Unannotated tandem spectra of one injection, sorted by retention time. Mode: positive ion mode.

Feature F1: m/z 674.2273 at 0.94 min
616.177 | 100
614.179 | 41
674.225 | 30
557.163 | 5
559.144 | 3

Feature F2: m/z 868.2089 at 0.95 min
614.164 | 100
868.214 | 95
616.178 | 72
808.192 | 58
674.201 | 40
557.165 | 6
570.172 | 6
559.143 | 4

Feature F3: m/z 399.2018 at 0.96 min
343.131 | 100
287.069 | 23
227.048 | 14
299.164 | 11
119.085 | 8
199.074 | 7
175.015 | 6
83.050 | 5
235.153 | 4
283.109 | 4
135.080 | 2
59.064 | 2
274.974 | 2
57.072 | 2

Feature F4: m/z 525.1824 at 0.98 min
468.308 | 100
184.073 | 52
525.181 | 39
469.117 | 37
413.055 | 9
450.303 | 7
457.243 | 7
457.265 | 6
468.394 | 5
445.021 | 3
337.021 | 3
468.192 | 2
468.360 | 2
451.364 | 2
285.243 | 2

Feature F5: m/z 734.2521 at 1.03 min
616.177 | 100
674.229 | 25
542.324 | 20
734.252 | 8
656.172 | 4
614.161 | 3
184.074 | 2

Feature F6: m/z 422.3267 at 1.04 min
277.179 | 100
422.329 | 93
235.168 | 43
159.119 | 13
179.106 | 12
177.089 | 11
217.159 | 11
277.090 | 10
221.119 | 10
183.117 | 9
219.137 | 6
159.079 | 5
193.065 | 5
339.242 | 4
173.133 | 4
161.131 | 4
201.128 | 4
85.035 | 4
235.815 | 3
161.097 | 3
85.030 | 3
203.103 | 3
202.073 | 3
168.091 | 3
277.877 | 3
187.149 | 2
327.256 | 2
177.126 | 2
211.202 | 2
217.014 | 2
277.145 | 2
277.212 | 2
277.258 | 2
276.308 | 2
405.145 | 2

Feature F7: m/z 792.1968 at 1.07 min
518.324 | 100
792.196 | 86
184.073 | 24
598.166 | 15
500.314 | 9
674.188 | 9
616.175 | 4
614.157 | 4

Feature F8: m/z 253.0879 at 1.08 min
195.036 | 100
59.064 | 38
116.968 | 28
217.019 | 10
253.089 | 6

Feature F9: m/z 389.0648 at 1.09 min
195.036 | 100
371.055 | 16
116.969 | 11
372.311 | 9
389.067 | 3

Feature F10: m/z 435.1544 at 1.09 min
397.201 | 100
263.128 | 44
435.157 | 36
195.036 | 35
371.055 | 15
372.311 | 3
389.067 | 3
397.302 | 2
397.328 | 2
199.113 | 2

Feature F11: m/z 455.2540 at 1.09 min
397.202 | 100
59.063 | 87
455.255 | 73
435.157 | 65
263.128 | 30
195.036 | 16
371.057 | 12
372.311 | 5
389.066 | 3
329.015 | 3
435.117 | 3
435.238 | 3
435.341 | 2

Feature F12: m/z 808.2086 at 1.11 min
808.212 | 100
614.182 | 72
656.171 | 55
698.179 | 19
521.142 | 9
540.307 | 8
566.325 | 6
594.170 | 6
481.232 | 5
638.161 | 5
626.155 | 2
616.175 | 2
498.153 | 2
612.186 | 2

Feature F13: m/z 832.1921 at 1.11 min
614.182 | 100
832.188 | 86
808.212 | 76
656.169 | 34
638.157 | 10
698.182 | 7
594.173 | 6
521.143 | 6
626.156 | 3
555.171 | 3
616.173 | 3
540.304 | 3

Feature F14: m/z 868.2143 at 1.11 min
832.190 | 100
614.175 | 72
808.202 | 70
868.216 | 59
656.169 | 36
674.217 | 9
521.140 | 6
594.171 | 6
698.176 | 4
638.165 | 4
674.184 | 4
616.177 | 2
540.305 | 2

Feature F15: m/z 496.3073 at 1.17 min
184.073 | 100
195.037 | 75
371.054 | 72
185.078 | 40
149.023 | 33
186.078 | 33
478.320 | 31
279.165 | 16
263.127 | 15
100.113 | 15
329.009 | 15
104.108 | 14
397.200 | 13
268.954 | 10
279.099 | 9
283.180 | 8
313.267 | 8
205.084 | 6
184.856 | 6
353.045 | 6
310.993 | 6
105.110 | 6
479.401 | 5
371.209 | 5
219.056 | 4
279.234 | 4
312.258 | 4
353.275 | 4
260.118 | 3
494.781 | 3
476.313 | 3
201.041 | 3
371.257 | 3
223.094 | 3
210.905 | 3
106.113 | 3

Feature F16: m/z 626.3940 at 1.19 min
568.341 | 100
606.296 | 68
184.074 | 43
547.222 | 20
626.393 | 10
574.352 | 5
550.336 | 3
544.339 | 2

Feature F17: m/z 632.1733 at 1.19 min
568.339 | 100
606.296 | 35
184.074 | 25
632.172 | 16
547.224 | 8
626.334 | 8
626.395 | 7
550.334 | 3
574.347 | 2
544.346 | 2
573.158 | 2

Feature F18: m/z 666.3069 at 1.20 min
666.309 | 100
606.291 | 50
568.341 | 44
632.174 | 31
367.196 | 11
547.221 | 9
550.264 | 7
503.191 | 6
626.328 | 5
626.399 | 4
632.357 | 2
570.167 | 2
614.170 | 2
184.074 | 2
566.314 | 2
573.155 | 2
559.135 | 2
648.163 | 2
584.296 | 2
544.339 | 1
542.144 | 1
615.192 | 1
282.043 | 1
542.325 | 1
104.108 | 1
632.442 | 1
240.104 | 1
550.346 | 1
423.217 | 1
603.169 | 1
572.148 | 1

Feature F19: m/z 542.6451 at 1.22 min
483.249 | 100
385.274 | 35
337.274 | 31
526.295 | 25
146.981 | 24
359.257 | 6
184.073 | 3
540.616 | 3

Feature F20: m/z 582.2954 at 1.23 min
582.296 | 100
542.322 | 39
523.222 | 24
483.248 | 16
337.275 | 4
162.956 | 4
580.458 | 1
343.194 | 1
359.258 | 1
146.982 | 1

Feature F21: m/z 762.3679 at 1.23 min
568.340 | 100
582.296 | 33
762.369 | 15
184.073 | 13
523.221 | 10
550.328 | 4
542.320 | 3

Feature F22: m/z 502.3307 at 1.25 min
361.275 | 100
482.325 | 14
184.074 | 6
203.179 | 4
269.225 | 3

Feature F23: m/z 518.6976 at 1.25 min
361.274 | 100
502.294 | 72
184.073 | 9
482.327 | 8
203.180 | 3
269.226 | 3
330.280 | 3
360.152 | 3
484.282 | 3

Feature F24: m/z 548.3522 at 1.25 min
361.274 | 100
502.297 | 90
548.349 | 61
518.328 | 52
184.073 | 26
482.324 | 15
186.076 | 11
185.076 | 7
443.256 | 5
407.252 | 5
500.317 | 5
187.079 | 5
269.224 | 4
203.178 | 4
505.250 | 3
330.287 | 3
164.007 | 2
188.081 | 2

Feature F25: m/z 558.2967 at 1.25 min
558.295 | 100
499.222 | 24
502.296 | 17
361.276 | 16
548.351 | 16
518.325 | 11
548.275 | 10
162.955 | 5
184.074 | 5
505.234 | 3
186.077 | 3
185.077 | 2
385.271 | 2
482.329 | 2
556.527 | 1
407.260 | 1
530.335 | 1
187.082 | 1
500.314 | 1
487.219 | 1
86.100 | 1
198.090 | 1

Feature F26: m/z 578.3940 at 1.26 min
520.341 | 100
566.323 | 57
184.074 | 43
507.250 | 41
578.392 | 9
383.258 | 4
502.329 | 3
361.276 | 2

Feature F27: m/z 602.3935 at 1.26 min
544.341 | 100
184.074 | 28
520.342 | 22
602.395 | 9
566.321 | 6
526.328 | 5
507.249 | 3

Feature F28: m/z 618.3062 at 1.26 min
544.341 | 100
618.308 | 40
184.073 | 23
526.328 | 6
520.342 | 6
602.393 | 6
558.287 | 4
559.172 | 4
502.259 | 2

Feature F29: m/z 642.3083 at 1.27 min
642.310 | 100
544.342 | 56
618.182 | 49
618.309 | 35
582.291 | 23
343.195 | 9
559.171 | 8
526.263 | 7
558.286 | 5
502.265 | 4
479.187 | 4
523.215 | 3
526.328 | 3
602.393 | 3
520.340 | 3
463.192 | 3
104.108 | 2
319.196 | 2
499.210 | 2
184.075 | 2
473.202 | 2
618.265 | 2
337.207 | 1
500.151 | 1

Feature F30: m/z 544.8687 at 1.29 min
184.073 | 100
526.330 | 24
104.108 | 14
424.345 | 7
86.098 | 5
527.333 | 4
185.076 | 4
125.000 | 4
542.624 | 3

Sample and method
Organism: Mus musculus
Run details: material: plasma; treatment: control diet (maternal); time: 10.5 months of age; method: QTOF positive mode
Title: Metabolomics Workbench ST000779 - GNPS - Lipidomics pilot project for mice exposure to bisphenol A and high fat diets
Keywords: Metabolomics Workbench, ST000779, MS analysis
